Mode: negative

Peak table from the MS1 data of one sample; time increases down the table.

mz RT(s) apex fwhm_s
357.058 532 4.1e4 9
374.090 532 3.7e4 9
348.075 533 1.8e5 12
130.999 533 1.5e5 22
142.015 533 8.6e4 19
331.556 533 5.3e4 12
294.994 533 5.1e4 12
317.050 533 4.5e4 13
344.044 533 4.3e4 4
686.105 533 4.0e4 9
379.102 533 3.8e4 4
664.121 535 3.4e5 15
364.058 535 1.7e5 14
380.065 535 1.1e5 12
145.026 535 1.1e5 4
227.202 535 1.1e5 13
409.080 535 9.4e4 10
413.075 535 8.5e4 9
101.005 535 7.4e4 6
364.070 535 6.7e4 13
269.015 535 6.5e4 13
159.067 535 6.1e4 15
222.999 535 5.7e4 3
200.020 535 5.4e4 10
397.061 535 5.2e4 9
112.040 535 4.9e4 6
276.073 535 4.0e4 4
322.079 535 3.8e4 6
293.041 535 3.7e4 4
378.099 536 1.5e5 10
423.040 536 1.3e5 15
441.051 536 5.9e4 16
361.040 536 4.2e4 15
145.009 536 4.6e5 9
110.025 536 4.3e5 38
203.020 536 1.3e5 10
222.992 536 1.1e5 10
138.020 536 1.1e5 18
353.038 536 1.0e5 31
130.087 536 1.0e5 22
135.945 536 9.8e4 25
202.973 536 9.1e4 12
397.044 536 5.0e4 10
190.951 536 4.3e4 10
438.095 536 4.2e4 7
145.020 538 4.7e5 7
128.983 538 2.4e5 13
382.081 538 1.5e5 14
381.049 538 1.2e5 15
381.032 538 1.1e5 12
195.811 538 1.1e5 9
144.997 538 1.1e5 10
439.090 538 1.0e5 12
148.022 538 7.5e4 7
336.058 538 7.0e4 9
351.022 538 5.8e4 15
394.044 538 5.3e4 6
129.092 538 5.2e4 15
246.020 538 4.2e4 12
344.032 538 4.2e4 10
313.024 539 4.3e5 3
352.070 539 3.2e5 18
423.060 539 1.7e5 3
381.085 539 1.2e5 10
302.053 539 6.6e4 3
332.063 539 6.0e4 6
366.058 539 6.0e4 16
453.071 539 5.7e4 6
445.044 539 4.4e4 10
401.058 539 4.4e5 15
166.055 539 3.1e5 31
408.060 539 3.0e5 13
219.176 539 2.7e5 30
319.032 539 2.6e5 15
409.044 539 2.3e5 11
419.068 539 1.8e5 13
235.046 539 7.6e4 27
367.015 539 7.0e4 13
437.075 539 6.5e4 4
123.902 539 6.5e4 16
127.051 539 6.3e4 6
425.086 539 5.4e4 9
487.095 539 4.7e4 15
378.049 539 4.7e4 4
399.042 539 4.3e4 15
318.037 539 4.1e4 7
348.029 539 3.8e4 4
465.070 539 3.7e4 12
351.074 540 1.7e5 12
372.972 540 4.0e4 4
172.026 541 3.0e5 13
76.970 541 2.0e5 24
135.036 541 1.7e5 12
212.020 541 1.5e5 19
145.024 541 1.2e5 15
185.112 541 1.0e5 12
171.103 541 9.5e4 16
157.087 541 9.2e4 7
143.072 541 8.6e4 16
426.070 541 8.4e4 7
266.060 541 7.5e4 10
86.025 541 7.4e4 18
379.033 541 7.4e4 13
406.045 541 6.6e4 9
122.025 541 6.0e4 9
377.017 541 4.9e4 7
280.983 541 4.8e4 4
231.051 541 4.8e4 7
123.056 541 4.6e4 9
395.047 541 4.4e4 12
425.074 541 4.1e4 9
377.054 541 4.0e4 19
378.998 541 3.7e4 4
347.027 542 1.4e5 16
427.054 542 7.6e4 13
407.028 542 4.8e4 10
409.063 542 3.7e4 16
341.073 542 4.0e5 4
102.020 542 3.6e5 38
145.022 542 3.1e5 10
343.029 542 1.1e5 7
118.015 542 1.1e5 10
126.020 542 9.2e4 13
333.045 542 8.7e4 15
408.047 542 7.7e4 12
380.049 542 7.3e4 15
320.076 542 6.0e4 6
377.073 542 5.6e4 4
333.063 542 5.4e4 6
152.996 542 5.3e4 6
362.042 542 5.2e4 12
234.981 542 5.1e4 3
375.057 542 4.5e4 3
259.046 542 4.3e4 15
406.032 542 4.1e4 4
350.074 542 4.0e4 3
391.068 543 6.3e4 25
262.065 543 5.2e4 6
245.031 544 4.1e5 16
145.062 544 3.8e5 10
339.058 544 3.7e5 7
121.030 544 3.6e5 33
346.057 544 3.0e5 7
363.038 544 2.3e5 10
232.984 544 1.6e5 6
698.083 544 1.1e5 4
327.034 544 1.1e5 7
112.012 544 1.0e5 19
251.078 544 8.2e4 6
278.002 544 7.6e4 6
345.045 544 7.3e4 4
441.089 544 6.5e4 7
397.026 544 6.1e4 6
409.009 544 6.0e4 9
541.057 544 5.6e4 10
229.036 544 4.9e4 6
335.062 544 4.7e4 18
471.100 544 4.4e4 6
276.086 544 4.2e4 4
469.100 544 4.1e4 4
393.096 544 3.9e4 6
278.999 545 2.4e5 7
389.035 545 2.1e5 6
407.045 545 1.1e5 6
345.028 545 8.3e4 18
461.075 545 7.0e4 13
360.027 545 6.8e4 7
366.041 545 6.6e4 16
524.082 545 6.3e4 13
429.049 545 5.7e4 7
335.009 545 4.0e4 10
201.022 545 4.8e5 6
348.063 545 4.3e5 9
392.065 545 3.9e5 9
390.049 545 3.7e5 7
165.020 545 3.1e5 33
374.054 545 2.2e5 9
382.064 545 2.1e5 9
357.028 545 2.0e5 9
277.057 545 1.8e5 26
435.079 545 1.7e5 13
379.070 545 1.4e5 10
371.084 545 1.4e5 6
378.073 545 9.2e4 4
489.070 545 8.9e4 4
587.049 545 8.3e4 4
479.085 545 7.6e4 10
373.058 545 7.1e4 6
373.024 545 7.1e4 7
320.061 545 6.8e4 4
432.128 545 6.1e4 9
356.032 545 5.5e4 9
327.018 545 5.4e4 7
399.067 545 5.0e4 4
449.075 546 1.6e5 7
130.023 547 3.9e5 30
361.023 547 3.7e5 8
369.057 547 3.6e5 7
210.034 547 2.6e5 16
392.037 547 2.4e5 4
